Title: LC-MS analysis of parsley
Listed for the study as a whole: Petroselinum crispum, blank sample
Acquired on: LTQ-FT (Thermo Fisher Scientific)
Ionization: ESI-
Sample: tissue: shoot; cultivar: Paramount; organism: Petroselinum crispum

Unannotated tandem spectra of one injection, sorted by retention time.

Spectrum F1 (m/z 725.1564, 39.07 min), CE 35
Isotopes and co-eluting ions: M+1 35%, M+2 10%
major (above 30% of base peak): 519.1272 | moderate (5-30%): 680.9947, 561.1241 | minor (below 5%): 477.1669

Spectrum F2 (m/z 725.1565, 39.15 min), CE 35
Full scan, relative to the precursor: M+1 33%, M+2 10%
major (above 30% of base peak): 519.1325 | moderate (5-30%): 681.2359, 561.0441 | minor (below 5%): 477.1287, 680.6263

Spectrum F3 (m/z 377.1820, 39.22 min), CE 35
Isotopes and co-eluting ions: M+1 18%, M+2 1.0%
major (above 30% of base peak): 331.2531 | moderate (5-30%): 215.1590, 333.1496, 179.0854, 341.2504, 329.1686, 317.2276 | minor (below 5%): 197.1697, 315.1803, 359.2287, 257.1231

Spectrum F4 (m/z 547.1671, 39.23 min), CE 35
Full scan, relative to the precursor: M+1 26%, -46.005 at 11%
major (above 30% of base peak): 503.1985, 429.1726, 529.1588 | moderate (5-30%): 447.2191, 489.2540

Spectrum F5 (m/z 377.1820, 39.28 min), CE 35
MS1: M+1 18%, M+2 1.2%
major (above 30% of base peak): 331.2371 | moderate (5-30%): 215.1867, 359.3687 | minor (below 5%): 257.2429, 333.2601, 328.9429

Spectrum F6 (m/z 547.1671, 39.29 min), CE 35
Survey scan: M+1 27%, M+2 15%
major (above 30% of base peak): 503.1646, 429.1849, 529.2560 | moderate (5-30%): 447.2083 | minor (below 5%): 489.2913

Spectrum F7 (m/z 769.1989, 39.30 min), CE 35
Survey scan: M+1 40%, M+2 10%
major (above 30% of base peak): 299.1295, 623.2235 | moderate (5-30%): 284.1666, 283.1345, 240.0892, 255.1177, 341.0873, 239.0393, 313.1661, 298.1208, 469.2252, 701.2204, 751.2726 | minor (below 5%): 605.2092, 709.0858, 297.0571, 327.1795, 256.1573, 643.2346

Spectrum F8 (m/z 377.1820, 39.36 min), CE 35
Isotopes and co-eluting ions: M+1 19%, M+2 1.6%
major (above 30% of base peak): 331.2589 | moderate (5-30%): 329.1049, 215.1418, 359.3100, 142.9700, 197.1960 | minor (below 5%): 261.1463, 335.1294, 255.3009, 209.2122, 193.9502, 123.1316

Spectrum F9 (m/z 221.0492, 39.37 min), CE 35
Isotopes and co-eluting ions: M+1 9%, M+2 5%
major (above 30% of base peak): 120.9334

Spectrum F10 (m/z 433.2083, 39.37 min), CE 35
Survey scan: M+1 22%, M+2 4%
major (above 30% of base peak): 387.1740 | moderate (5-30%): 225.1667, 386.1514 | minor (below 5%): 161.0557

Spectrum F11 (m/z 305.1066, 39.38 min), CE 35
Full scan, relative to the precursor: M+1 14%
major (above 30% of base peak): 261.1432, 204.9078 | moderate (5-30%): 259.0889, 287.1495, 217.0937 | minor (below 5%): 113.0200, 187.0352, 273.2815, 227.2036, 247.1529

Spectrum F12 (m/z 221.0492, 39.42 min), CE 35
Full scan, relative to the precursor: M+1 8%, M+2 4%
major (above 30% of base peak): 120.9403

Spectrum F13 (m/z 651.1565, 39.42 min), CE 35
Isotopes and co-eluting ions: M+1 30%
major (above 30% of base peak): 447.2264, 489.1302 | moderate (5-30%): 285.1747, 488.3424, 327.2327 | minor (below 5%): 591.1279, 429.1849

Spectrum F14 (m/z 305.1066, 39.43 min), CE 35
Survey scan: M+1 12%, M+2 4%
major (above 30% of base peak): 96.8936 | moderate (5-30%): 261.1002

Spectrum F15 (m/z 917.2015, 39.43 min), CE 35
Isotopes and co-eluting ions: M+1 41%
major (above 30% of base peak): 737.5663, 898.7940, 805.2347, 763.3270, 604.5827 | moderate (5-30%): 755.3861, 899.5119, 797.5013, 741.6732, 648.9882, 837.3930, 826.9606, 587.5433, 507.1944

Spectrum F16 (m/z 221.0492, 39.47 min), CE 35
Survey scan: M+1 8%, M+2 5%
major (above 30% of base peak): 120.8893

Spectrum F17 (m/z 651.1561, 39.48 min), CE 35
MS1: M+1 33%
major (above 30% of base peak): 447.1285, 489.0236 | moderate (5-30%): 285.0964, 327.2135 | minor (below 5%): 591.2272

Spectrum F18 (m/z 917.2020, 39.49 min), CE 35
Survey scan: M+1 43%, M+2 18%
major (above 30% of base peak): 755.4095, 886.2858, 899.4595, 759.1761, 873.4785, 758.5450, 317.0698, 623.4611, 417.4896, 306.1528, 763.9243, 507.4414 | moderate (5-30%): 831.6348, 484.6578, 695.2374, 469.0275, 573.2802, 531.2886, 867.3078, 533.4554, 671.1606

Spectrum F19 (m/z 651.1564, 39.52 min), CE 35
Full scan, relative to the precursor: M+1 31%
major (above 30% of base peak): 447.1630, 489.0571 | moderate (5-30%): 285.0716, 327.1396 | minor (below 5%): 591.1790

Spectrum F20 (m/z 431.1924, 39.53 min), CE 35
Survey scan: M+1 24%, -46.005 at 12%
major (above 30% of base peak): 385.0959 | minor (below 5%): 223.1736

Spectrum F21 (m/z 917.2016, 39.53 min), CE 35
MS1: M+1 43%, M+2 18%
major (above 30% of base peak): 755.3056, 899.7214, 899.0692, 744.9462, 725.4831, 741.3235, 696.9643, 827.5941, 593.1223, 632.7836, 745.5890, 469.3624, 779.2487 | moderate (5-30%): 883.6238, 573.3082, 763.3720, 533.0372, 507.2227, 830.4908, 695.1875, 466.2787, 813.2877, 531.1389, 585.6333

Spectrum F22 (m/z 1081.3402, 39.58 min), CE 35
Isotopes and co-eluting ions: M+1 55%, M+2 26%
major (above 30% of base peak): 550.4038, 688.0846, 883.2622

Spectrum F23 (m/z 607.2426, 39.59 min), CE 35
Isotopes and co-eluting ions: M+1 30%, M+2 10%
major (above 30% of base peak): 589.2952 | moderate (5-30%): 563.1770, 561.0844, 269.0718, 547.3892, 565.1783, 571.1591, 475.3011, 545.3137, 507.3571, 413.3361, 445.2883, 385.1743, 456.1982, 270.9759, 431.1976, 329.0501, 469.6722, 474.1386, 519.2548, 270.0824, 553.2663 | minor (below 5%): 330.1740, 335.1676, 313.1615, 419.3878, 193.0039, 443.2713, 549.1111, 483.2708

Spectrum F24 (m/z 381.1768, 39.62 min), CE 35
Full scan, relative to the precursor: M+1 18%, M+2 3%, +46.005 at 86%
major (above 30% of base peak): 249.1008 | moderate (5-30%): 160.9818

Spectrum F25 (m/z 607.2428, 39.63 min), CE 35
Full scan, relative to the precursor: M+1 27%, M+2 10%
major (above 30% of base peak): 589.2307, 547.3433, 563.3357, 565.2088, 560.9893 | moderate (5-30%): 269.1540, 527.3217, 517.1959, 509.5978, 283.1129, 485.1431, 270.1937, 372.1085, 571.2926, 386.8702, 449.3852, 337.3911, 431.2133, 445.1932, 413.3307, 562.0945, 423.3776, 311.8914, 267.0911, 519.2404, 501.5620, 533.9088 | minor (below 5%): 461.2313, 378.9728, 357.1056, 417.2818, 529.2595, 489.3936, 270.8147, 513.2245, 575.7867

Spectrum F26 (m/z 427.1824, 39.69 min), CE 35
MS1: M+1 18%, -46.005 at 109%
major (above 30% of base peak): 381.2226 | moderate (5-30%): 265.1313, 241.0369, 409.3256

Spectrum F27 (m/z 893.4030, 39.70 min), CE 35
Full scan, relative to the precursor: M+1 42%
major (above 30% of base peak): 833.3914, 507.0916, 857.2540, 849.0601, 875.4604, 803.4670, 832.2976, 874.4339, 807.3587, 665.1606, 585.2470, 525.4365, 873.5112, 716.2239, 783.2504, 814.8191, 731.3123, 829.4066, 567.1042 | moderate (5-30%): 876.7584, 715.1464, 739.3480, 520.1404, 718.3138, 623.6074, 862.1376, 771.1326, 849.7694, 749.6588, 775.0870, 551.2394, 489.0285, 419.2227, 315.2542, 735.1877, 845.5273

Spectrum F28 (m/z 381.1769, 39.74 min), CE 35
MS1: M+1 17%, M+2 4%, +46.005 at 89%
major (above 30% of base peak): 249.1906 | moderate (5-30%): 160.9462

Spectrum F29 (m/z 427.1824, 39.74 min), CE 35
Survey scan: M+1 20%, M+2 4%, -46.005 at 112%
major (above 30% of base peak): 381.3505, 265.2878, 383.2628 | moderate (5-30%): 256.9040, 351.1845, 369.3045, 259.2882, 347.1737, 409.4746, 367.0796, 397.0579, 293.2004, 295.3035

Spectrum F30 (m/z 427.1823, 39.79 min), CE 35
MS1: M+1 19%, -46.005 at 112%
major (above 30% of base peak): 381.2251 | moderate (5-30%): 383.0780, 237.1368, 294.0226, 385.0694, 397.2407, 336.3082, 338.0842, 409.0284, 339.1494 | minor (below 5%): 369.0293, 240.9702, 365.0922, 264.7925

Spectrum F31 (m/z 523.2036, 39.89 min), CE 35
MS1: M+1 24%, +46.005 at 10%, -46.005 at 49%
major (above 30% of base peak): 477.1708 | moderate (5-30%): 505.0970, 403.2886, 481.3569, 463.4265, 399.2684 | minor (below 5%): 421.3655, 433.1973

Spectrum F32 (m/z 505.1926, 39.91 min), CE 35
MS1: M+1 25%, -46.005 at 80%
major (above 30% of base peak): 487.3130, 445.2639, 459.1911 | moderate (5-30%): 343.2445, 175.0134, 337.1905, 469.1802, 193.0036, 172.9091, 486.3355, 387.3017, 235.0884, 329.1922, 161.0227, 425.1431, 157.0317, 325.2454, 443.1357, 461.0266, 460.3427, 300.0024, 275.2027, 190.9989, 458.2216, 215.0072, 342.1559 | minor (below 5%): 403.4365, 373.1315, 178.9541, 299.2277, 283.0824, 375.2529, 477.0203, 319.1365, 467.4679, 475.3320

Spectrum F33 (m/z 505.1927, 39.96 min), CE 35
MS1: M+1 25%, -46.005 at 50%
major (above 30% of base peak): 487.2568, 445.2666 | moderate (5-30%): 175.0098, 485.9926, 234.9943, 193.0557, 387.2153, 337.2001, 173.1891, 156.9938, 469.1076, 161.0392, 444.4737, 329.2484, 399.2280, 355.1053, 325.2029, 215.1173, 191.1440, 275.0273 | minor (below 5%): 335.1015, 403.4410, 167.0151, 283.1865, 365.4247, 460.2220, 415.0954, 417.3681, 261.2141, 459.1586, 400.1575, 343.1642, 373.2574, 268.1808

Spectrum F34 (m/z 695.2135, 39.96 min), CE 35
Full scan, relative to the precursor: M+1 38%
major (above 30% of base peak): 339.1643, 327.1837, 309.1297 | moderate (5-30%): 324.2341, 651.2901, 297.0574, 312.1365 | minor (below 5%): 337.2305, 279.1898, 294.2460, 357.1603

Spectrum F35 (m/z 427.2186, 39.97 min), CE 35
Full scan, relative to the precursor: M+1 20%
major (above 30% of base peak): 383.1459, 381.3109, 237.1006, 339.1725, 149.1084, 380.6685 | moderate (5-30%): 365.3000, 409.2060, 325.2149, 369.2127, 241.2760, 337.1341, 265.1345, 295.1949, 308.9183, 136.9725, 294.1187, 408.1319, 181.1501 | minor (below 5%): 343.1349, 425.3941, 208.0977, 163.9908, 143.0945

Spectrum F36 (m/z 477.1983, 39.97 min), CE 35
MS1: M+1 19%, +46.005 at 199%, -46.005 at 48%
major (above 30% of base peak): 345.1252, 314.0485, 293.0920 | moderate (5-30%): 233.0967, 183.1061, 357.1839, 315.1848, 161.0113, 389.0778, 431.2277, 191.0732 | minor (below 5%): 285.1151, 299.1942, 271.1562, 458.9543, 149.0108, 329.1183, 327.1683

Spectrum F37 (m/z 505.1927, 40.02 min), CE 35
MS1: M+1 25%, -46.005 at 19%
major (above 30% of base peak): 487.3465, 445.3366, 174.8923, 387.3186 | moderate (5-30%): 486.1785, 161.0299, 156.8610, 173.0258, 460.2860, 329.3273, 459.2391, 337.3612, 469.2795, 343.2444, 235.0096, 193.0160, 461.1973, 399.0887, 415.1217, 418.1394, 299.1084, 190.7843 | minor (below 5%): 443.3164, 201.1135, 239.2417, 301.0630, 148.9602, 458.2418, 215.2208

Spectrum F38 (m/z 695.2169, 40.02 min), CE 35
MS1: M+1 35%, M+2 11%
major (above 30% of base peak): 339.1726, 327.1511, 309.1674 | moderate (5-30%): 324.1006, 312.1678, 297.1064, 651.1938 | minor (below 5%): 337.0699, 279.1869, 357.1716, 677.3265, 294.2006

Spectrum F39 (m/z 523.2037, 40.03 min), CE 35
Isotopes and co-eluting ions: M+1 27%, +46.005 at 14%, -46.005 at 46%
major (above 30% of base peak): 477.2822 | moderate (5-30%): 505.3144, 463.3018, 481.3010, 391.3901 | minor (below 5%): 433.2654, 479.2361

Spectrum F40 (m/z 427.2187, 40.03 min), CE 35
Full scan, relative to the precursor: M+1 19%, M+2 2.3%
major (above 30% of base peak): 383.3281, 237.1556, 149.1601, 325.2325, 339.2300, 381.2025 | moderate (5-30%): 365.3997, 233.1205, 321.1093, 409.3258, 223.1546, 346.9764, 295.1927, 408.5030, 277.1693, 293.0828, 380.2284, 251.2561, 366.9886, 243.0918, 143.1178, 216.1571 | minor (below 5%): 336.1853, 207.2240, 193.2188, 334.0522, 209.7824, 137.0735, 338.2454, 258.9237, 406.8790
